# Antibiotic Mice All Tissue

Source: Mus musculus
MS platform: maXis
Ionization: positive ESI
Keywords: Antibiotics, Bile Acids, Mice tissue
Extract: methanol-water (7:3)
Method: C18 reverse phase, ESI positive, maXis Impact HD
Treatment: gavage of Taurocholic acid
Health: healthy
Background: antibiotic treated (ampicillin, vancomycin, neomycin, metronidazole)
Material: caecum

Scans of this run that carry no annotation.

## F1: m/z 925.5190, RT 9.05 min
<masses>184.071 268.004 283.999 305.973 337.272 338.276 339.279 754.527 783.587 922.019</masses>
<heights>0.344 0.066 0.083 0.065 1.000 0.227 0.080 0.062 0.089 0.070</heights>

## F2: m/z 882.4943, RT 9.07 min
<masses>267.999 283.014 284.015 303.979 305.979 306.984 577.517 627.527 880.464 882.486</masses>
<heights>0.068 0.143 0.068 0.057 1.000 0.182 0.061 0.065 0.060 0.150</heights>

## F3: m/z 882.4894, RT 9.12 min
<masses>284.999 303.981 305.979 306.981 322.013 350.128 578.525 604.564 880.477 882.485</masses>
<heights>0.067 0.073 1.000 0.150 0.083 0.059 0.057 0.061 0.119 0.226</heights>

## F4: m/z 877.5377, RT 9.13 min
<masses>184.065 268.003 283.998 284.994 305.979 322.014 564.228 575.500 577.520 579.258</masses>
<heights>0.079 0.461 1.000 0.081 0.260 0.136 0.079 0.089 0.085 0.097</heights>

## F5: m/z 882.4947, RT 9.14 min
<masses>184.071 268.002 283.899 283.996 305.977 306.983 307.983 748.364 880.472 882.486</masses>
<heights>0.066 0.078 0.058 0.064 1.000 0.138 0.077 0.058 0.149 0.181</heights>

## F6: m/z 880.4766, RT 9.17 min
<masses>104.105 268.003 283.993 284.999 305.979 306.976 307.982 322.015 577.524 880.467</masses>
<heights>0.080 0.306 0.421 0.118 1.000 0.206 0.096 0.087 0.135 0.121</heights>

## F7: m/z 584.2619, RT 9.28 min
<masses>227.116 271.103 271.144 286.130 299.139 300.139 584.264</masses>
<heights>0.044 0.034 0.038 0.244 1.000 0.158 0.036</heights>

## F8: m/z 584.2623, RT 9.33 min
<masses>227.118 269.099 271.108 286.130 287.134 299.139 300.141</masses>
<heights>0.081 0.049 0.046 0.295 0.052 1.000 0.173</heights>

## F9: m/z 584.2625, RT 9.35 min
<masses>211.083 227.119 271.108 286.130 287.136 298.133 299.139 300.141 584.261</masses>
<heights>0.041 0.060 0.070 0.326 0.046 0.031 1.000 0.156 0.054</heights>

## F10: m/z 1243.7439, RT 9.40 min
<masses>115.073 184.072 186.073 204.089 366.141 367.140</masses>
<heights>0.052 0.076 0.115 0.161 1.000 0.084</heights>

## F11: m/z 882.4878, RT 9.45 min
<masses>97.096 104.105 147.101 268.007 269.001 284.000 305.978 306.980 555.247 880.468</masses>
<heights>0.036 0.047 0.087 0.062 0.036 0.089 1.000 0.116 0.038 0.101</heights>

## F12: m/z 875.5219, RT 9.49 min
<masses>267.976 268.005 268.997 283.997 305.983 322.015 562.237 575.502 577.520 578.511</masses>
<heights>0.115 0.520 0.129 1.000 0.174 0.139 0.101 0.267 0.109 0.115</heights>

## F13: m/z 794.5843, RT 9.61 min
<masses>117.093 124.999 133.087 147.104 161.120 175.132 184.072 185.078 358.256 709.427</masses>
<heights>0.124 0.054 0.066 0.067 0.054 0.128 1.000 0.111 0.047 0.051</heights>

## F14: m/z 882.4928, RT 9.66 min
<masses>103.076 284.003 305.981 306.985 322.007 537.511 577.516 603.520 627.251 880.477</masses>
<heights>0.080 0.105 1.000 0.198 0.101 0.098 0.093 0.101 0.093 0.188</heights>

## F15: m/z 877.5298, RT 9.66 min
<masses>184.076 268.002 269.000 283.999 285.000 303.992 305.980 322.029 575.501 576.518</masses>
<heights>0.118 0.749 0.269 1.000 0.271 0.113 0.556 0.117 0.287 0.130</heights>

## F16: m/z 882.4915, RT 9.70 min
<masses>270.004 283.998 284.997 303.983 305.980 306.977 322.020 356.008 604.543 880.477</masses>
<heights>0.092 0.293 0.154 0.135 1.000 0.153 0.113 0.118 0.121 0.170</heights>

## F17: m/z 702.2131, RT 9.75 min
<masses>184.075 223.061 285.009 299.061 300.060 355.072 356.073 358.067 359.033 429.093</masses>
<heights>0.502 0.557 0.444 0.603 0.199 1.000 0.320 0.187 0.380 0.277</heights>

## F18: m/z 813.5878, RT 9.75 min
<masses>157.123 175.130 184.074 185.083 233.173 291.214 627.537 810.594 811.590 811.632</masses>
<heights>0.089 0.148 1.000 0.079 0.141 0.092 0.074 0.170 0.118 0.123</heights>

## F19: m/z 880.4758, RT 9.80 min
<masses>268.000 283.992 284.997 303.988 305.980 306.987 322.011 577.514 603.539 880.471</masses>
<heights>0.213 0.380 0.186 0.105 1.000 0.122 0.149 0.161 0.121 0.200</heights>

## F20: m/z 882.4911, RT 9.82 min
<masses>184.073 268.003 283.018 284.002 305.941 305.980 306.982 307.978 880.496 882.484</masses>
<heights>0.118 0.160 0.082 0.089 0.081 1.000 0.192 0.115 0.126 0.154</heights>

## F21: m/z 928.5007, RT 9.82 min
<masses>177.114 184.073 279.207 283.995 297.245 305.976 337.273 338.279 758.588 760.620</masses>
<heights>0.059 1.000 0.059 0.079 0.071 0.104 0.118 0.160 0.054 0.054</heights>

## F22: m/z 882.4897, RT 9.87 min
<masses>133.086 284.001 284.999 305.922 305.980 306.983 341.301 603.532 880.475 882.496</masses>
<heights>0.105 0.198 0.088 0.110 1.000 0.154 0.102 0.099 0.132 0.143</heights>

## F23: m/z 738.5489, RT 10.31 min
<masses>117.091 146.113 157.121 175.132 184.077 233.172 300.295 367.263 389.241 738.550</masses>
<heights>0.191 0.073 0.116 0.167 0.282 0.208 0.083 0.107 0.110 1.000</heights>

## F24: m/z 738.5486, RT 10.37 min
<masses>115.078 117.094 157.122 175.128 184.075 233.172 425.306 447.290 505.331 738.551</masses>
<heights>0.045 0.085 0.090 0.066 0.203 0.079 0.046 0.080 0.071 1.000</heights>

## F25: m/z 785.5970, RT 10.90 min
<masses>117.094 134.024 146.979 184.046 184.072 295.200 577.519 599.516 600.495 723.470</masses>
<heights>0.070 0.075 0.504 0.115 1.000 0.073 0.101 0.153 0.081 0.073</heights>

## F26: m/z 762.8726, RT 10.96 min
<masses>99.082 117.091 157.114 175.129 184.071 233.173 305.875 381.834 546.609 760.575</masses>
<heights>0.090 0.170 0.100 0.073 1.000 0.087 0.075 0.080 0.073 0.153</heights>

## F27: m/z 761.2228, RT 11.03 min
<masses>157.125 175.126 184.070 233.177 389.256 447.299 563.380 584.498 585.503 758.551</masses>
<heights>0.099 0.090 1.000 0.124 0.090 0.077 0.076 0.096 0.078 0.077</heights>

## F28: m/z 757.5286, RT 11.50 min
<masses>157.120 176.070 184.073 218.922 233.174 389.253 447.295 496.338 679.476 755.494</masses>
<heights>0.090 0.076 1.000 0.073 0.139 0.111 0.177 0.061 0.060 0.074</heights>

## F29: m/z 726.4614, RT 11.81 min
<masses>685.440 686.367 686.441 687.447</masses>
<heights>1.000 0.038 0.474 0.114</heights>

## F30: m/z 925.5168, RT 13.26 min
<masses>184.073 337.274 338.277 339.281 473.260</masses>
<heights>0.121 1.000 0.222 0.040 0.041</heights>
